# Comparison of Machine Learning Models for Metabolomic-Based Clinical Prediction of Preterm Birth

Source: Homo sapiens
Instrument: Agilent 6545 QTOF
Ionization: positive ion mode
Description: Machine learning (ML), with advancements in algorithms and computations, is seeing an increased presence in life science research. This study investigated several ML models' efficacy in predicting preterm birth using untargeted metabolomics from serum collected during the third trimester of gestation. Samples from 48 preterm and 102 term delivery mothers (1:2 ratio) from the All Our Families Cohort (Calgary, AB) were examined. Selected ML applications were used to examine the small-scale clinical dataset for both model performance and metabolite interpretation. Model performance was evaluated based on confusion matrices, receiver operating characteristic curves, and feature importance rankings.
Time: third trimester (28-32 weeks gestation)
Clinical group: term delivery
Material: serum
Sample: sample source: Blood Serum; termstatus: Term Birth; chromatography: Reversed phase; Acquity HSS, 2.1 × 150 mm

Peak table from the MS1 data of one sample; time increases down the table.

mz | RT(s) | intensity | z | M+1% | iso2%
473.144 | 518 | 9.8e2 | - | - | -
315.155 | 518 | 6.4e2 | - | - | -
209.117 | 518 | 5.7e2 | - | - | -
355.147 | 518 | 8.7e2 | - | - | -
469.286 | 518 | 7.0e2 | 2 | 52 | -
277.140 | 518 | 2.0e3 | - | - | -
349.196 | 518 | 5.6e2 | - | - | -
252.122 | 519 | 1.8e3 | 1 | 17 | -
165.572 | 519 | 7.7e2 | - | - | -
451.162 | 519 | 6.8e2 | - | - | -
350.986 | 519 | 3.8e3 | - | - | -
251.163 | 520 | 2.9e3 | 1 | 16 | -
317.134 | 520 | 2.2e3 | 1 | 18 | -
332.315 | 520 | 1.8e3 | - | - | -
261.145 | 520 | 1.4e3 | 1 | 19 | -
329.003 | 520 | 1.2e3 | - | - | -
352.983 | 520 | 1.0e3 | - | - | -
571.354 | 520 | 7.2e2 | - | - | -
325.197 | 520 | 6.3e2 | - | - | -
119.086 | 520 | 6.2e2 | - | - | -
289.176 | 520 | 2.5e3 | 1 | 15 | -
373.254 | 520 | 2.5e3 | 1 | 20 | -
523.301 | 520 | 1.2e3 | 1 | 27 | -
135.080 | 520 | 1.0e3 | - | - | -
348.988 | 520 | 3.8e3 | 1 | 8 | -
417.223 | 520 | 1.8e3 | 1 | 24 | -
327.006 | 520 | 1.2e3 | - | - | -
186.956 | 520 | 1.2e3 | - | - | -
212.200 | 520 | 1.0e3 | - | - | -
447.273 | 520 | 8.9e2 | - | - | -
239.125 | 520 | 8.3e2 | - | - | -
217.121 | 520 | 5.5e2 | - | - | -
339.213 | 521 | 6.6e2 | - | - | -
425.761 | 521 | 5.4e2 | - | - | -
407.202 | 521 | 2.0e3 | 1 | 23 | -
98.984 | 521 | 9.3e2 | - | - | -
337.197 | 522 | 7.5e2 | - | - | -
271.189 | 522 | 8.0e2 | - | - | -
345.202 | 522 | 4.0e3 | 1 | 18 | -
341.171 | 522 | 1.2e3 | - | - | -
257.174 | 522 | 1.1e3 | - | - | -
164.077 | 522 | 7.4e2 | - | - | -
362.260 | 522 | 5.3e2 | - | - | -
517.275 | 523 | 1.7e3 | 1 | 28 | -
184.591 | 523 | 9.9e2 | - | - | -
301.251 | 523 | 5.9e2 | - | - | -
475.286 | 523 | 5.6e2 | - | - | -
361.257 | 523 | 2.4e3 | - | - | -
200.106 | 523 | 1.2e3 | 2 | 24 | -
330.299 | 524 | 2.2e3 | 1 | 25 | -
343.246 | 524 | 2.0e3 | 1 | 24 | -
425.260 | 524 | 1.2e3 | - | - | -
186.185 | 524 | 8.8e2 | - | - | -
363.176 | 525 | 3.0e3 | 1 | 16 | -
324.216 | 525 | 5.7e2 | - | - | -
235.166 | 525 | 1.9e3 | 1 | 17 | -
403.247 | 525 | 1.6e3 | - | - | -
527.328 | 525 | 7.2e2 | - | - | -
739.479 | 526 | 9.0e2 | 1 | 43 | -
379.171 | 526 | 9.8e2 | - | - | -
222.153 | 526 | 5.7e2 | - | - | -
505.316 | 526 | 7.1e2 | - | - | -
237.145 | 527 | 9.3e2 | - | - | -
381.234 | 527 | 1.3e3 | - | - | -
279.155 | 527 | 1.1e3 | - | - | -
351.214 | 528 | 8.7e2 | - | - | -
407.181 | 528 | 6.7e2 | - | - | -
323.181 | 528 | 6.2e2 | - | - | -
369.226 | 529 | 2.3e3 | 1 | 22 | -
224.603 | 529 | 9.3e2 | - | - | -
167.078 | 529 | 6.5e2 | - | - | -
313.170 | 529 | 5.7e2 | - | - | -
195.137 | 529 | 6.3e2 | - | - | -
759.426 | 529 | 5.9e2 | - | - | -
468.306 | 529 | 5.7e2 | - | - | -
146.565 | 529 | 5.5e2 | - | - | -
386.252 | 530 | 7.9e2 | - | - | -
330.232 | 530 | 7.1e2 | - | - | -
412.319 | 530 | 2.6e3 | 1 | 24 | -
163.585 | 530 | 2.2e3 | 2 | 24 | -
453.244 | 530 | 1.8e3 | 1 | 23 | -
431.260 | 530 | 6.9e2 | - | - | -
143.072 | 530 | 6.3e2 | - | - | -
695.453 | 531 | 1.7e3 | 1 | 34 | -
777.393 | 531 | 2.6e3 | 1 | 33 | -
269.171 | 531 | 7.7e2 | - | - | -
432.249 | 531 | 1.1e3 | 1 | 30 | -
823.377 | 531 | 1.0e3 | 1 | 45 | -
254.100 | 531 | 1.5e3 | 2 | 31 | -
795.359 | 531 | 1.3e3 | 1 | 34 | -
339.213 | 532 | 3.7e3 | 1 | 13 | -
233.586 | 532 | 2.3e3 | 2 | 23 | -
172.169 | 532 | 2.0e3 | - | - | -
160.562 | 532 | 1.5e3 | - | - | -
181.075 | 532 | 1.1e3 | - | - | -
404.218 | 532 | 7.8e2 | - | - | -
651.427 | 533 | 2.8e3 | - | - | -
323.146 | 533 | 1.6e3 | 1 | 19 | -
542.332 | 534 | 5.6e2 | 2 | 59 | -
652.430 | 534 | 8.2e2 | - | - | -
347.181 | 535 | 6.7e2 | - | - | -
325.162 | 535 | 3.6e3 | 1 | 17 | -
608.404 | 535 | 1.1e3 | - | - | -
267.156 | 535 | 9.8e2 | - | - | -
294.206 | 535 | 6.9e2 | - | - | -
247.129 | 535 | 6.1e2 | - | - | -
312.185 | 535 | 5.8e2 | - | - | -
319.187 | 536 | 1.0e3 | - | - | -
251.197 | 536 | 8.9e2 | - | - | -
351.176 | 536 | 6.3e2 | - | - | -
336.180 | 536 | 6.1e2 | - | - | -
285.106 | 536 | 3.3e3 | 1 | 15 | -
359.218 | 536 | 2.1e3 | 1 | 24 | -
335.182 | 536 | 1.4e3 | - | - | -
501.176 | 536 | 1.1e3 | 1 | 25 | -
317.171 | 536 | 6.7e2 | - | - | -
363.213 | 536 | 5.6e2 | - | - | -
271.086 | 536 | 1.9e3 | - | - | -
238.110 | 536 | 1.8e3 | - | - | -
289.137 | 536 | 1.6e3 | - | - | -
297.110 | 536 | 1.4e3 | 1 | 24 | -
569.327 | 536 | 1.2e3 | 1 | 35 | -
369.127 | 536 | 7.9e2 | - | - | -
284.116 | 536 | 7.6e2 | - | - | -
345.166 | 536 | 6.3e2 | - | - | -
353.093 | 536 | 5.9e2 | - | - | -
459.194 | 536 | 5.5e2 | - | - | -
355.213 | 536 | 5.3e2 | - | - | -
411.204 | 537 | 4.1e3 | 1 | 24 | -
226.951 | 537 | 2.8e3 | - | - | -
299.080 | 537 | 2.1e3 | 1 | 22 | -
90.976 | 537 | 1.8e3 | - | - | -
285.146 | 537 | 1.5e3 | - | - | -
203.102 | 537 | 1.3e3 | - | - | -
305.171 | 537 | 1.0e3 | - | - | -
380.254 | 537 | 8.8e2 | - | - | -
396.240 | 537 | 7.9e2 | - | - | -
243.941 | 537 | 7.4e2 | - | - | -
273.144 | 537 | 5.6e2 | - | - | -
256.084 | 537 | 5.5e2 | - | - | -
288.921 | 537 | 5.3e2 | - | - | -
327.192 | 537 | 2.2e3 | 1 | 26 | -
353.132 | 537 | 2.1e3 | - | - | -
197.084 | 537 | 1.5e3 | - | - | -
278.208 | 537 | 1.3e3 | - | - | -
244.128 | 537 | 1.2e3 | - | - | -
365.192 | 537 | 8.2e2 | - | - | -
243.090 | 537 | 6.7e2 | - | - | -
257.114 | 537 | 6.6e2 | - | - | -
343.186 | 537 | 6.5e2 | - | - | -
331.186 | 537 | 5.9e2 | - | - | -
361.197 | 537 | 5.8e2 | - | - | -
607.401 | 537 | 4.0e3 | - | - | -
353.192 | 537 | 1.2e3 | - | - | -
341.132 | 537 | 7.8e2 | - | - | -
299.105 | 537 | 7.0e2 | - | - | -
303.119 | 537 | 6.1e2 | - | - | -
357.202 | 538 | 1.6e3 | 1 | 23 | -
447.195 | 538 | 1.2e3 | - | - | -
341.156 | 538 | 7.1e2 | - | - | -
497.270 | 538 | 3.5e3 | 1 | 24 | -
420.257 | 538 | 7.1e2 | - | - | -
153.590 | 538 | 6.2e2 | - | - | -
319.150 | 538 | 2.1e3 | 1 | 18 | -
135.116 | 538 | 8.4e2 | - | - | -
235.166 | 539 | 2.8e3 | 1 | 15 | -
191.179 | 539 | 2.2e3 | 1 | 22 | -
144.585 | 539 | 6.3e2 | - | - | -
249.182 | 539 | 9.5e2 | - | - | -
153.127 | 539 | 8.3e2 | - | - | -
274.179 | 540 | 6.8e2 | - | - | -
135.080 | 540 | 6.2e2 | - | - | -
119.085 | 540 | 1.6e3 | - | - | -
227.083 | 540 | 1.3e3 | 2 | 38 | -
846.439 | 540 | 6.5e2 | 1 | 42 | -
183.080 | 540 | 5.6e2 | - | - | -
558.418 | 540 | 5.3e2 | - | - | -
234.148 | 540 | 1.4e3 | - | - | -
285.203 | 540 | 1.3e3 | - | - | -
247.596 | 540 | 7.2e2 | - | - | -
281.138 | 540 | 5.8e2 | - | - | -
468.307 | 541 | 4.1e3 | 1 | 26 | -
490.289 | 541 | 1.5e3 | 1 | 35 | -
520.320 | 541 | 7.7e2 | 2 | 67 | -
253.631 | 541 | 1.1e3 | 2 | 29 | -
393.221 | 542 | 3.0e3 | 1 | 19 | -
498.809 | 542 | 5.6e2 | - | - | -
369.225 | 542 | 3.4e3 | 1 | 21 | -
569.327 | 542 | 8.3e2 | - | - | -
311.160 | 542 | 7.1e2 | - | - | -
224.604 | 543 | 1.1e3 | 2 | 32 | -
310.234 | 543 | 6.0e2 | - | - | -
476.294 | 543 | 1.7e3 | - | - | -
204.091 | 543 | 6.8e2 | - | - | -
176.143 | 543 | 3.2e3 | 1 | 14 | -
498.307 | 543 | 1.2e3 | - | - | -
379.171 | 543 | 1.1e3 | 1 | 22 | -
287.160 | 543 | 1.1e3 | - | - | -
578.361 | 543 | 5.3e2 | - | - | -
331.150 | 544 | 1.7e3 | 1 | 19 | -
